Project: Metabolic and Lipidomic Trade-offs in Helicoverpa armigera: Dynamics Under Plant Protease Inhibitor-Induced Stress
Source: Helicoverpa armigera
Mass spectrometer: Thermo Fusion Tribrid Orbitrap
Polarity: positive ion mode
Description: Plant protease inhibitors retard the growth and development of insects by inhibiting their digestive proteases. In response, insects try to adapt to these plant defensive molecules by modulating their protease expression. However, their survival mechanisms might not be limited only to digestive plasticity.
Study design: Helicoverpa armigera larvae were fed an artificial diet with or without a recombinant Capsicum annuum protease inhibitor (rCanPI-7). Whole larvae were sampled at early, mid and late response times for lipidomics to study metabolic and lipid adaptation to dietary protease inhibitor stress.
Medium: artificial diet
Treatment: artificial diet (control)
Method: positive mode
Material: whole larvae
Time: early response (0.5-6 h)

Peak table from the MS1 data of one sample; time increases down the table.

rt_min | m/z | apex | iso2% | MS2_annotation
2.33 | 955.578 | 1.1e7 | 16 |
2.33 | 520.311 | 2.5e6 | - |
2.36 | 500.275 | 2.5e6 | - | C23H44NNaO7P+
2.39 | 524.297 | 4.8e6 | 6 | C24H47NO9P+
2.42 | 424.342 | 5.5e6 | 4 | C25H46NO4+
2.48 | 409.306 | 4.6e7 | 3 | C23H41N2O4+
2.48 | 504.324 | 7.3e6 | 6 |
2.48 | 950.621 | 3.4e6 | 16 |
2.48 | 886.592 | 1.8e6 | 14 |
2.48 | 487.297 | 1.5e6 | - |
2.53 | 431.288 | 3.8e6 | - | C23H40N2NaO4+
2.53 | 1020.611 | 1.3e6 | - |
2.56 | 508.340 | 2.4e6 | - |
2.65 | 374.363 | 3.6e6 | 3 | C22H48NO3+
2.71 | 330.336 | 5.6e7 | 2 | C20H44NO2+
2.77 | 395.277 | 1.5e6 | 3 |
2.80 | 838.557 | 1.3e6 | - |
2.92 | 814.557 | 3.1e6 | 9 |
2.95 | 286.310 | 2.1e6 | - |
2.98 | 496.340 | 1.5e8 | 4 | C24H51NO7P+
2.98 | 518.322 | 1.7e7 | - | C24H50NNaO7P+
2.98 | 1013.654 | 2.1e6 | - | C48H100N2NaO14P2+
2.98 | 534.296 | 2.0e6 | 6 |
2.98 | 991.672 | 1.3e6 | 25 | C48H101N2O14P2+
3.01 | 496.332 | 1.4e6 | - |
3.04 | 356.352 | 1.5e7 | 2 |
3.16 | 400.342 | 5.2e6 | 3 | CAR 16:0, C23H45NO4 [M+H]+
3.16 | 407.288 | 1.4e6 | - |
3.22 | 544.337 | 4.1e7 | 4 | C26H52NO7P [M+Na]+
3.22 | 385.306 | 8.5e6 | 2 | Gln-C16:0, C21H40N2O4 [M+H]+
3.22 | 612.325 | 1.6e6 | - |
3.25 | 560.311 | 3.7e6 | - |
3.25 | 805.011 | 2.1e6 | - |
3.25 | 1039.670 | 1.3e6 | - |
3.28 | 1065.685 | 7.3e6 | 17 |
3.28 | 522.379 | 2.1e6 | - |
3.31 | 522.356 | 5.2e8 | 5 | C26H53NO7P+
3.31 | 1043.703 | 2.0e7 | 21 | C52H105N2O14P2+
3.31 | 1017.688 | 2.3e6 | 19 |
3.31 | 504.345 | 1.7e6 | - |
3.31 | 454.293 | 1.7e6 | - | LPE 16:0, C21H44NO7P [M+H]+
3.34 | 1001.656 | 8.2e6 | 19 |
3.34 | 522.346 | 5.8e6 | - |
3.34 | 522.338 | 4.4e6 | - |
3.34 | 1023.638 | 2.6e6 | 15 |
3.37 | 480.308 | 6.0e7 | 4 | LPE 18:1, C23H46NO7P [M+H]+
3.37 | 339.289 | 2.8e6 | - | C21H39O3+
3.37 | 959.610 | 2.3e6 | 16 |
3.40 | 502.291 | 2.0e6 | 4 | C23H46NNaO7P+
3.52 | 426.358 | 1.2e7 | 4 | CAR 18:1, C25H47NO4 [M+H]+
3.55 | 309.242 | 6.6e6 | 2 |
3.55 | 433.303 | 2.2e6 | 3 |
3.55 | 277.216 | 2.1e6 | 2 | C18H29O2+
3.55 | 331.224 | 1.2e6 | - |
3.58 | 411.322 | 1.0e7 | 4 | C23H43N2O4+
3.64 | 1006.638 | 5.1e6 | 20 |
3.64 | 1028.620 | 3.5e6 | 23 |
3.67 | 485.290 | 2.7e7 | 6 | C29H41O6+
3.67 | 502.316 | 2.4e7 | 7 | C29H44NO6+
3.67 | 337.201 | 1.5e6 | - | C19H29O5+
3.70 | 548.371 | 4.1e6 | 6 |
3.70 | 530.347 | 2.9e6 | 9 | C31H48NO6+
3.73 | 507.272 | 1.3e7 | 6 |
3.73 | 523.245 | 4.8e6 | 6 |
3.73 | 529.327 | 1.7e6 | 8 |
3.85 | 510.355 | 4.6e6 | 4 |
4.33 | 402.394 | 1.6e6 | 4 | C24H52NO3+
4.36 | 377.266 | 3.1e6 | 3 |
4.42 | 358.368 | 2.8e7 | 3 | C22H48NO2+
4.45 | 534.452 | 2.3e6 | 7 | C33H60NO4+
4.69 | 311.258 | 6.6e6 | 2 | C19H35O3+
4.69 | 279.232 | 2.1e6 | 2 | C18H31O2+
4.69 | 293.247 | 1.6e6 | 2 | C19H33O2+
4.81 | 315.253 | 1.3e7 | 2 | Dibutyl sebacate, C18H34O4 [M+H]+
4.81 | 524.371 | 1.3e7 | 5 | C26H55NO7P+
4.81 | 337.235 | 6.5e6 | 2 |
4.81 | 259.190 | 1.3e6 | - |
4.93 | 695.392 | 2.2e6 | 8 |
4.96 | 654.332 | 1.1e7 | 7 |
4.96 | 679.418 | 8.0e6 | 10 |
4.96 | 659.287 | 2.5e6 | 8 |
4.96 | 637.306 | 2.3e6 | 6 |
4.99 | 674.463 | 1.1e7 | 10 |
4.99 | 428.373 | 5.9e6 | 4 |
4.99 | 812.544 | 1.2e6 | - | C44H79NO10P+
4.99 | 814.560 | 1.2e6 | - |
5.05 | 427.303 | 4.7e6 | 3 |
5.05 | 550.387 | 1.3e6 | 7 | C28H57NO7P+
5.18 | 546.353 | 2.6e6 | 6 | C26H54NNaO7P+
5.24 | 601.371 | 1.4e6 | 7 |
5.54 | 428.410 | 6.2e6 | 4 | C26H54NO3+
5.63 | 353.266 | 2.7e6 | 2 |
5.69 | 313.274 | 1.4e6 | - | C19H37O3+
5.76 | 532.400 | 5.3e6 | 6 | C32H54NO5+
5.76 | 437.341 | 3.5e6 | 5 |
5.76 | 537.355 | 2.9e6 | 7 |
5.76 | 455.352 | 2.8e6 | 6 |
5.85 | 640.479 | 3.0e6 | - |
5.94 | 423.362 | 1.9e7 | 5 |
5.94 | 523.376 | 1.5e7 | 6 | C32H52NaO4+
